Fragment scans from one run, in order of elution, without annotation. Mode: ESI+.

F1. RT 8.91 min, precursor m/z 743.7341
220.072 97 / 355.120 144 / 395.195 210 / 396.201 77 / 423.177 999 / 424.218 221 / 512.192 173 / 513.286 70 / 675.275 106 / 676.261 81

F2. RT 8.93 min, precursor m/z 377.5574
279.132 245 / 313.171 91 / 317.191 153 / 319.196 129 / 331.192 725 / 332.175 165 / 333.145 90 / 341.155 330 / 359.143 999 / 360.128 225

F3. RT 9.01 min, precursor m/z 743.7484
220.066 115 / 347.106 132 / 355.104 203 / 395.280 279 / 423.183 999 / 424.164 199 / 512.219 144 / 675.330 216 / 723.353 98 / 726.314 144

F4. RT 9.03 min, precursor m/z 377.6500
275.140 412 / 279.148 223 / 293.130 424 / 305.196 358 / 319.194 255 / 331.188 492 / 333.200 327 / 343.158 229 / 359.176 667 / 361.184 999

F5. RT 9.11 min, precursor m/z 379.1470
275.101 257 / 276.108 86 / 293.108 400 / 305.169 83 / 319.180 121 / 331.173 78 / 333.199 211 / 343.224 75 / 361.156 999 / 362.196 255

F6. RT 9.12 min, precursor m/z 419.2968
184.051 914 / 185.072 149 / 197.069 330 / 211.141 158 / 212.089 110 / 267.023 352 / 268.082 999 / 269.107 481 / 375.211 555 / 376.076 80

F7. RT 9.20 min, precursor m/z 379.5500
243.160 165 / 275.103 314 / 293.110 586 / 319.173 169 / 333.195 222 / 337.189 826 / 338.187 275 / 361.160 999 / 362.176 327 / 363.144 263

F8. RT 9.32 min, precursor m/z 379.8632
275.116 256 / 293.127 472 / 294.121 144 / 305.143 129 / 319.198 124 / 333.177 245 / 337.171 298 / 343.161 156 / 361.155 999 / 362.149 282

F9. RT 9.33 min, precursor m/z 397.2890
243.142 110 / 247.142 134 / 293.126 109 / 333.220 530 / 337.220 407 / 351.201 285 / 361.202 362 / 377.197 103 / 378.255 119 / 379.149 999

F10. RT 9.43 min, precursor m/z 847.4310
245.092 187 / 301.069 185 / 406.091 999 / 407.149 455 / 408.134 252 / 450.060 317 / 451.161 842 / 452.097 269 / 714.289 389 / 715.160 205

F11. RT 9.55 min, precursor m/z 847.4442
406.125 286 / 435.145 253 / 449.185 276 / 450.164 999 / 451.134 517 / 452.123 255 / 826.428 352 / 827.415 771 / 828.425 472 / 829.355 588

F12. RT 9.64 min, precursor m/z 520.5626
184.028 999 / 185.048 55 / 502.281 743 / 503.254 196 / 504.205 34

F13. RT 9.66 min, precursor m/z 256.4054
104.991 653 / 145.140 516 / 159.060 271 / 171.157 313 / 185.021 182 / 187.119 352 / 199.111 999 / 219.101 694 / 237.230 857 / 240.046 303

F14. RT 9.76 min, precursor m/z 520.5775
184.052 954 / 185.047 53 / 356.351 57 / 365.145 28 / 483.289 26 / 501.308 57 / 502.287 999 / 503.257 310 / 504.368 72 / 512.809 32

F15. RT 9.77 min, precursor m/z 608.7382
433.309 50 / 467.292 249 / 468.273 80 / 481.229 54 / 494.256 69 / 495.276 48 / 580.309 999 / 581.314 312 / 582.292 65 / 590.315 40

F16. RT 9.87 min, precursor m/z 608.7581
467.267 250 / 468.259 140 / 481.252 84 / 580.339 999 / 581.305 340 / 582.336 76 / 589.279 92 / 590.265 155 / 591.222 88 / 592.250 71

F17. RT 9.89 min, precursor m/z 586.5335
293.178 172 / 319.200 162 / 473.211 359 / 474.296 206 / 541.284 357 / 542.314 161 / 558.374 439 / 567.322 559 / 568.333 999 / 569.275 296

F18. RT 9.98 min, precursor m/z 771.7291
511.218 50 / 567.225 109 / 568.285 54 / 597.251 94 / 711.396 270 / 712.351 127 / 741.393 999 / 742.328 500 / 743.349 145 / 753.409 96

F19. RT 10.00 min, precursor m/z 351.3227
223.053 112 / 236.037 129 / 239.085 276 / 265.080 331 / 291.123 188 / 304.075 146 / 307.224 141 / 331.190 999 / 332.185 474 / 333.144 420

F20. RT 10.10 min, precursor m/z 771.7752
567.238 111 / 597.199 75 / 601.425 61 / 711.324 249 / 712.350 120 / 741.367 999 / 742.350 459 / 743.367 121 / 753.331 111 / 754.407 61

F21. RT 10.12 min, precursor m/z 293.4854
109.085 300 / 137.077 797 / 147.174 91 / 165.089 553 / 173.048 88 / 187.154 71 / 239.150 144 / 257.147 143 / 275.147 999 / 276.178 129

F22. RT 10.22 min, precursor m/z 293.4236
109.091 229 / 137.058 855 / 165.095 599 / 173.076 117 / 191.076 130 / 215.132 127 / 229.140 134 / 239.120 192 / 257.181 172 / 275.152 999

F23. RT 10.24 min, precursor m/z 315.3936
187.053 95 / 213.203 128 / 227.087 95 / 239.158 85 / 255.168 88 / 268.191 331 / 295.146 128 / 296.291 999 / 297.248 676 / 298.354 142

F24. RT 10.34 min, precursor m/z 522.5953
167.084 15 / 184.037 999 / 185.030 41 / 354.272 15 / 451.161 36 / 461.054 19 / 504.305 861 / 505.363 208 / 506.273 33 / 513.709 21

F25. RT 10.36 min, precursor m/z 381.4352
267.090 69 / 293.163 76 / 334.126 126 / 335.177 95 / 336.164 104 / 346.127 111 / 349.226 105 / 362.229 131 / 363.239 999 / 364.197 291

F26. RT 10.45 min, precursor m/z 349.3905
134.178 72 / 183.868 115 / 263.084 142 / 317.141 684 / 318.137 120 / 318.337 194 / 321.170 358 / 331.111 999 / 331.262 365 / 332.156 155

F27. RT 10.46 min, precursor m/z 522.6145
184.052 346 / 397.145 32 / 439.116 76 / 440.160 29 / 441.153 99 / 442.127 38 / 482.174 50 / 504.308 999 / 505.276 281 / 506.330 61

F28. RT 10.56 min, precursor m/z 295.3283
121.102 30 / 137.079 175 / 147.120 34 / 165.054 42 / 167.135 167 / 231.167 32 / 241.163 131 / 259.175 114 / 277.172 999 / 278.204 139

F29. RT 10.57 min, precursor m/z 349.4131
225.163 183 / 227.117 148 / 239.075 229 / 264.174 135 / 275.189 159 / 279.029 208 / 313.087 166 / 317.140 714 / 321.186 948 / 331.210 999

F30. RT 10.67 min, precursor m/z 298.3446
162.116 310 / 231.053 421 / 237.116 320 / 239.089 278 / 242.085 999 / 253.084 496 / 268.205 699 / 274.307 292 / 277.293 741 / 278.167 942

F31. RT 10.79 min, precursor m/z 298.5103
190.834 205 / 211.021 240 / 215.082 295 / 224.085 427 / 227.178 250 / 251.114 378 / 263.005 415 / 268.241 861 / 278.072 259 / 279.142 999

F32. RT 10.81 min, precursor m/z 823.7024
623.244 988 / 661.288 461 / 677.289 536 / 712.420 929 / 725.319 496 / 769.289 758 / 803.384 999 / 804.468 979 / 805.335 986 / 806.352 490

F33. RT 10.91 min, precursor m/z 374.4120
170.043 73 / 175.140 153 / 177.164 82 / 184.055 53 / 200.056 65 / 205.182 58 / 346.205 317 / 347.185 83 / 356.174 999 / 357.156 242

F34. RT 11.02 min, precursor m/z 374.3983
144.040 42 / 170.038 74 / 175.135 169 / 177.149 56 / 184.079 49 / 200.115 44 / 346.197 276 / 347.219 88 / 356.162 999 / 357.156 252

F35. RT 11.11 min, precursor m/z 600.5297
518.574 39 / 546.479 999 / 547.504 500 / 548.497 87 / 564.444 872 / 565.493 504 / 566.444 86 / 581.435 70 / 582.439 857 / 583.452 244

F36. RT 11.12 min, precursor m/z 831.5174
419.192 999 / 420.176 259 / 435.175 600 / 436.157 147 / 509.124 838 / 510.215 222 / 811.390 321 / 812.513 305 / 813.505 187 / 829.496 134

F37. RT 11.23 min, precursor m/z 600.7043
546.454 798 / 547.423 370 / 564.444 833 / 565.433 267 / 566.599 104 / 581.431 170 / 582.448 999 / 583.381 813 / 584.456 128 / 599.189 135

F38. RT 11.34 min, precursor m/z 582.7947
536.569 23 / 546.505 999 / 547.454 510 / 548.481 110 / 554.464 18 / 564.452 497 / 564.891 28 / 565.394 120 / 565.837 22 / 566.449 39

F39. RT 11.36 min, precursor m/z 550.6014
236.054 999 / 237.078 174 / 294.105 215 / 298.125 184 / 438.232 629 / 439.247 233 / 440.370 219 / 532.283 414 / 533.275 263 / 534.362 171

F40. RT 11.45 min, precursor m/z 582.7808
470.313 62 / 471.308 27 / 546.508 999 / 547.445 584 / 548.434 163 / 554.475 23 / 562.501 41 / 563.492 107 / 564.444 480 / 565.390 142

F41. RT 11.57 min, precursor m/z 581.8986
534.489 93 / 535.518 51 / 536.531 19 / 546.576 63 / 547.492 37 / 552.443 11 / 562.487 999 / 563.416 418 / 564.455 114 / 565.482 17

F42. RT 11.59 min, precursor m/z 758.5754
404.288 47 / 420.316 216 / 422.379 105 / 423.421 42 / 502.188 88 / 720.429 53 / 738.337 118 / 740.401 999 / 741.390 538 / 742.414 48

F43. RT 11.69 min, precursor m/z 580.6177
468.255 65 / 533.352 381 / 534.420 172 / 535.451 59 / 546.475 298 / 551.333 72 / 552.363 135 / 562.455 999 / 563.445 390 / 564.416 118

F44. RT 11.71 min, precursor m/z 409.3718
213.043 167 / 267.136 999 / 268.144 290 / 309.187 335 / 321.227 253 / 334.087 454 / 335.114 395 / 378.122 329 / 391.311 471 / 392.292 336

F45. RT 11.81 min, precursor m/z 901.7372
297.106 251 / 383.139 118 / 397.124 634 / 398.177 100 / 455.129 999 / 456.115 172 / 469.141 154 / 541.118 77 / 883.292 241 / 884.281 157

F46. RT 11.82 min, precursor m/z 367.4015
157.122 209 / 225.156 178 / 227.201 999 / 228.173 301 / 229.183 432 / 251.141 156 / 253.198 172 / 307.241 161 / 321.222 706 / 349.227 249

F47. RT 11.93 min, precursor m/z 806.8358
266.090 134 / 267.064 36 / 384.132 883 / 385.131 168 / 402.098 39 / 545.184 322 / 546.185 157 / 645.215 999 / 646.210 324 / 647.197 63

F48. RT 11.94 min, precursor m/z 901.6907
397.171 492 / 455.136 726 / 469.162 260 / 796.512 259 / 806.456 402 / 824.491 922 / 842.520 632 / 881.444 261 / 883.382 597 / 884.507 999

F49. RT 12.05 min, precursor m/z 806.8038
266.088 80 / 384.129 799 / 385.123 182 / 402.170 66 / 545.180 372 / 546.216 88 / 645.227 999 / 646.258 323 / 786.474 66 / 787.272 61

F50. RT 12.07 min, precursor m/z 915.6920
297.105 376 / 397.131 641 / 411.171 437 / 412.165 108 / 455.163 737 / 469.156 999 / 470.172 257 / 541.116 108 / 897.363 382 / 898.377 162

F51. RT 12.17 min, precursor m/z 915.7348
297.093 190 / 397.143 498 / 411.171 505 / 455.125 742 / 456.064 130 / 469.172 999 / 470.171 219 / 541.192 144 / 895.525 184 / 897.324 348

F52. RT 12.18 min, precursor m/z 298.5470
173.168 442 / 176.210 519 / 213.053 513 / 215.147 511 / 222.928 466 / 253.022 403 / 261.192 431 / 269.111 657 / 279.214 999 / 281.155 485

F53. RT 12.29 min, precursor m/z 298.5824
121.096 718 / 169.084 589 / 171.022 758 / 185.084 747 / 188.991 945 / 204.960 869 / 208.209 999 / 216.991 721 / 240.240 597 / 279.056 819

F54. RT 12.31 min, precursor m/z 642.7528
546.460 999 / 547.437 400 / 563.433 207 / 564.486 546 / 565.481 311 / 606.442 270 / 607.388 215 / 623.354 352 / 624.455 896 / 625.394 486

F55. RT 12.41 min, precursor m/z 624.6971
546.509 999 / 547.457 474 / 548.448 130 / 564.371 88 / 578.475 75 / 596.466 57 / 606.444 440 / 607.070 44 / 607.418 114 / 608.406 60

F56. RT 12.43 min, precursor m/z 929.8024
297.136 139 / 311.088 196 / 397.167 278 / 411.191 708 / 455.130 104 / 469.158 999 / 470.146 208 / 483.172 390 / 911.356 242 / 912.374 133

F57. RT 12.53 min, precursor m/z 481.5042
355.182 999 / 356.178 187 / 357.164 24 / 383.277 37 / 422.383 99 / 434.273 24 / 453.311 125 / 462.146 36 / 463.184 63 / 464.280 27

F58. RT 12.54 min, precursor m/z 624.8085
347.153 66 / 512.248 81 / 546.455 999 / 547.430 432 / 548.509 121 / 564.422 237 / 596.404 71 / 606.388 247 / 607.429 100 / 608.399 56

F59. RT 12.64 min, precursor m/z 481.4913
355.218 999 / 356.222 207 / 357.196 188 / 373.205 132 / 422.266 214 / 435.291 672 / 436.318 230 / 462.218 242 / 463.258 265 / 465.282 169

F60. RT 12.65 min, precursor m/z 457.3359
376.117 100 / 394.304 281 / 395.276 999 / 396.275 141 / 421.306 80 / 423.206 101 / 437.178 77 / 438.290 105 / 439.294 282 / 440.307 178

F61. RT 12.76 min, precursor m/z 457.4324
212.244 287 / 366.410 999 / 367.441 214 / 394.297 24 / 395.332 164 / 396.265 43 / 437.274 41 / 438.319 79 / 439.266 64 / 440.333 37

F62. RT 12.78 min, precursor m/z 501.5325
410.252 306 / 411.317 88 / 428.306 228 / 440.277 229 / 441.308 95 / 456.316 87 / 482.372 999 / 483.327 430 / 484.344 179 / 485.230 74

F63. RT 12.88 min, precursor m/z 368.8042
213.084 348 / 227.074 479 / 265.134 656 / 267.239 374 / 322.236 715 / 327.112 358 / 344.863 670 / 346.757 498 / 347.909 999 / 349.100 395

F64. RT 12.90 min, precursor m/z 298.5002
197.095 371 / 213.173 231 / 219.116 273 / 225.834 343 / 227.211 659 / 261.219 507 / 268.290 243 / 278.179 999 / 279.164 935 / 282.305 271

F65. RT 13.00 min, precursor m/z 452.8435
184.096 33 / 295.114 35 / 309.082 78 / 310.335 127 / 311.364 39 / 312.362 999 / 313.366 234 / 325.178 43 / 411.169 79 / 431.477 46

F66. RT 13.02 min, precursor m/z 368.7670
229.244 293 / 257.064 269 / 259.154 326 / 268.242 268 / 299.084 327 / 311.181 400 / 324.333 999 / 349.007 629 / 349.289 351 / 350.367 388

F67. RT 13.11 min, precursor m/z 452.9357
295.141 283 / 309.132 908 / 310.333 214 / 325.104 343 / 411.181 999 / 413.193 597 / 420.289 410 / 431.210 199 / 433.019 277 / 434.419 197

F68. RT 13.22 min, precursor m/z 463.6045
295.165 53 / 317.250 71 / 355.151 999 / 356.185 152 / 403.302 54 / 417.166 54 / 419.195 51 / 444.337 77 / 445.193 56 / 447.252 179

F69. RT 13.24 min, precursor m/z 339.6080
121.094 125 / 135.127 120 / 180.995 110 / 182.115 121 / 185.097 135 / 233.112 268 / 303.276 597 / 304.258 124 / 321.286 999 / 322.099 137

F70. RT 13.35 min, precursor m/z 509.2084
195.115 261 / 197.019 480 / 313.216 310 / 363.181 335 / 396.161 999 / 418.302 523 / 463.002 524 / 467.214 280 / 491.257 553 / 493.352 304

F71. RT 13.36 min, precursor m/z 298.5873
134.105 329 / 137.115 286 / 173.080 703 / 210.018 675 / 211.119 271 / 236.897 297 / 273.772 382 / 279.179 999 / 280.272 864 / 281.069 442

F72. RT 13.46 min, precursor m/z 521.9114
209.025 999 / 210.021 109 / 211.043 852 / 264.965 159 / 267.043 393 / 313.190 201 / 365.259 121 / 403.241 118 / 463.279 659 / 502.356 150

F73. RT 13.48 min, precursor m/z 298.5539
154.897 449 / 187.147 333 / 197.124 288 / 201.069 345 / 215.241 710 / 233.240 381 / 278.055 478 / 280.237 628 / 281.205 999 / 284.241 406

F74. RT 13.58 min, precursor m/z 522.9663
209.040 483 / 211.013 999 / 267.019 730 / 407.232 279 / 410.267 372 / 441.085 367 / 443.372 313 / 461.359 295 / 463.233 464 / 505.246 438

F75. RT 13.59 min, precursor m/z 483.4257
153.075 81 / 171.037 130 / 189.181 71 / 227.079 999 / 228.123 80 / 423.228 60 / 448.355 47 / 464.301 235 / 465.324 276 / 466.326 129

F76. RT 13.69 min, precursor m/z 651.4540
227.074 85 / 395.133 367 / 396.060 100 / 435.179 95 / 463.308 416 / 464.279 113 / 477.249 138 / 491.370 81 / 505.293 999 / 506.360 216

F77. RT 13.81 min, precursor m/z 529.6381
305.084 690 / 341.337 580 / 361.117 999 / 435.022 446 / 436.148 733 / 470.303 460 / 493.569 449 / 508.717 911 / 511.316 509 / 512.429 575

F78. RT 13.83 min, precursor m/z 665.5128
249.040 110 / 409.124 521 / 410.124 85 / 477.327 619 / 478.311 164 / 491.293 314 / 492.287 98 / 505.304 999 / 506.266 262 / 663.417 112

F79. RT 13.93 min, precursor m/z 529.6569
349.128 143 / 360.324 999 / 361.362 247 / 411.317 180 / 419.215 134 / 484.297 119 / 495.244 106 / 511.330 211 / 512.290 98 / 513.222 159

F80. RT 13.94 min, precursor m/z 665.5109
283.256 609 / 307.278 292 / 309.234 224 / 409.159 591 / 477.309 418 / 491.291 320 / 505.324 999 / 607.279 425 / 608.389 253 / 663.378 582

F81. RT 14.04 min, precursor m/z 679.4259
213.046 78 / 227.087 95 / 235.006 60 / 249.059 59 / 423.203 472 / 424.168 94 / 491.288 770 / 492.270 144 / 505.318 999 / 506.293 177

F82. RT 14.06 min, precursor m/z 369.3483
227.173 396 / 229.211 325 / 245.138 326 / 269.206 520 / 270.193 431 / 309.214 291 / 323.222 999 / 324.227 230 / 349.326 290 / 351.202 615

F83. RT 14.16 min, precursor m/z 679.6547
227.096 179 / 423.149 509 / 469.349 123 / 491.285 819 / 492.292 352 / 505.296 999 / 506.347 346 / 661.348 171 / 662.607 125 / 677.501 144

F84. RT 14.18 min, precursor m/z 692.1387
211.060 98 / 227.080 133 / 249.038 103 / 435.196 42 / 437.196 332 / 438.143 48 / 483.350 33 / 503.373 68 / 505.293 999 / 506.328 172

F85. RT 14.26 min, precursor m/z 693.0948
211.080 86 / 227.136 119 / 249.022 72 / 309.237 96 / 311.286 28 / 437.148 367 / 484.381 31 / 505.297 999 / 506.319 194 / 507.289 34

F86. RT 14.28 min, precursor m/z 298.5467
201.085 86 / 214.198 148 / 227.084 340 / 227.288 177 / 228.143 104 / 229.040 84 / 240.988 109 / 241.209 323 / 255.164 999 / 256.175 221

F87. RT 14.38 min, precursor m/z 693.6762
211.035 111 / 249.049 105 / 435.201 51 / 437.151 264 / 438.122 106 / 503.356 59 / 505.318 999 / 506.290 270 / 523.391 61 / 691.436 49

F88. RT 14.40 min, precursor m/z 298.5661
139.834 490 / 215.053 499 / 227.184 215 / 241.209 379 / 251.995 352 / 255.242 999 / 256.077 389 / 264.959 436 / 265.991 645 / 279.305 812

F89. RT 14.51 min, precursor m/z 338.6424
111.047 89 / 149.166 146 / 163.154 122 / 177.167 112 / 191.210 85 / 277.113 80 / 282.171 120 / 303.281 999 / 321.268 941 / 322.332 109

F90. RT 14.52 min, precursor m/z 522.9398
270.301 903 / 271.185 115 / 298.317 999 / 351.196 77 / 439.143 113 / 461.207 57 / 464.403 55 / 477.279 65 / 498.575 60 / 503.417 50

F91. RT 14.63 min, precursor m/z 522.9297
239.115 95 / 270.272 506 / 271.273 121 / 297.160 129 / 298.339 999 / 351.245 117 / 464.274 91 / 465.290 483 / 477.359 129 / 505.379 151

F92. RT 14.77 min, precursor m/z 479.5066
197.050 999 / 239.100 268 / 311.159 234 / 399.197 195 / 420.153 292 / 421.145 235 / 438.538 209 / 461.332 376 / 462.218 632 / 463.241 319

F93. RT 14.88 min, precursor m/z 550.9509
296.329 56 / 298.337 999 / 299.349 293 / 343.143 39 / 420.254 56 / 437.216 40 / 505.312 42 / 534.935 51 / 535.343 406 / 543.803 40

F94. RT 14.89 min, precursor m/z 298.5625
127.022 999 / 242.928 274 / 257.097 174 / 262.866 290 / 269.147 896 / 270.258 186 / 271.992 974 / 279.085 569 / 281.084 727 / 294.261 774

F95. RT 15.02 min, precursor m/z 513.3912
255.119 470 / 256.186 204 / 327.135 462 / 466.139 164 / 477.357 215 / 494.357 162 / 495.295 999 / 496.273 426 / 497.268 193 / 511.243 631

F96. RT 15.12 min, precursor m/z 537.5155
213.065 174 / 255.128 999 / 256.141 129 / 401.226 440 / 402.277 211 / 491.312 146 / 497.166 220 / 518.359 115 / 519.328 108 / 520.391 140

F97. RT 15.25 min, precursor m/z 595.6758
213.071 24 / 255.121 270 / 256.083 50 / 257.112 32 / 271.093 289 / 272.094 31 / 313.132 999 / 314.119 154 / 315.195 45 / 485.186 23

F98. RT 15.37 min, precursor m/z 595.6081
213.106 50 / 255.084 331 / 271.078 223 / 313.159 999 / 314.157 151 / 317.179 297 / 318.120 61 / 509.173 38 / 537.394 39 / 549.355 35

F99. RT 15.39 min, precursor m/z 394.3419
134.099 999 / 135.122 87 / 173.114 39 / 252.152 43 / 282.219 75 / 283.199 20 / 308.209 26 / 322.216 283 / 323.226 345 / 324.198 68

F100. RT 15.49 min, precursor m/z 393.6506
199.084 94 / 211.133 79 / 213.128 45 / 251.155 69 / 267.133 182 / 268.151 999 / 269.159 421 / 309.169 44 / 335.234 180 / 336.244 53

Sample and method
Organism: Fungi
MS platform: amaZon X
Preparation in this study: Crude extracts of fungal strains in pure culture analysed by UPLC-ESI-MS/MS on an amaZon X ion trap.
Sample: material: crude extract of pure fungal culture; method: UPLC-ESI-MS/MS, amaZon X; setting: root endosphere isolate
Dataset: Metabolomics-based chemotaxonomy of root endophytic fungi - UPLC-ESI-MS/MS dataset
